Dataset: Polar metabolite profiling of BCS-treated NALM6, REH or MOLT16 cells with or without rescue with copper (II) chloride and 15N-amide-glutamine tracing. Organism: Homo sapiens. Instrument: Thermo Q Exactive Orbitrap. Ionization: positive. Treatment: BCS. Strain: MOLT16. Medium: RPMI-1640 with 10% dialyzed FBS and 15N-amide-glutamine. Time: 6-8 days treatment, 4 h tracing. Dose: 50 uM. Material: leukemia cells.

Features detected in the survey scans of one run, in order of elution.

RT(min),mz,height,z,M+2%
11.61,513.120,1.1e5,-,-
11.61,468.017,9.6e4,-,-
11.61,333.988,7.6e4,-,-
11.61,356.965,7.4e4,-,-
11.61,507.092,6.4e4,-,-
11.61,519.103,6.3e4,-,-
11.61,350.957,5.9e4,-,-
11.64,330.028,3.0e5,-,-
11.64,412.961,1.4e5,-,-
11.64,196.983,1.2e5,-,-
11.64,395.109,7.9e4,-,-
11.64,334.000,7.6e4,-,-
11.64,512.047,7.1e4,-,-
11.64,251.027,7.0e4,-,-
11.66,271.053,1.7e5,-,-
11.66,425.083,1.2e5,-,-
11.66,424.087,5.7e4,-,-
11.69,474.085,1.9e5,-,-
11.69,343.084,1.0e5,-,-
11.69,340.079,7.7e4,-,-
11.69,313.064,6.8e4,-,-
11.69,327.102,6.7e4,-,-
11.71,292.065,1.4e5,-,-
11.71,361.086,1.3e5,-,-
11.71,485.013,1.1e5,-,-
11.71,329.032,7.2e4,-,-
11.74,377.081,4.9e5,1,12
11.74,226.075,2.4e5,1,-
11.74,209.049,1.7e5,-,-
11.74,469.129,1.7e5,-,-
11.74,333.042,1.1e5,-,-
11.74,437.104,1.1e5,-,-
11.74,422.092,8.5e4,-,-
11.74,156.030,7.7e4,-,-
11.74,471.016,6.2e4,-,-
11.76,336.091,1.9e5,-,-
11.76,449.034,1.7e5,-,-
11.76,383.092,1.4e5,-,-
11.76,386.080,1.2e5,-,-
11.76,761.986,9.7e4,-,-
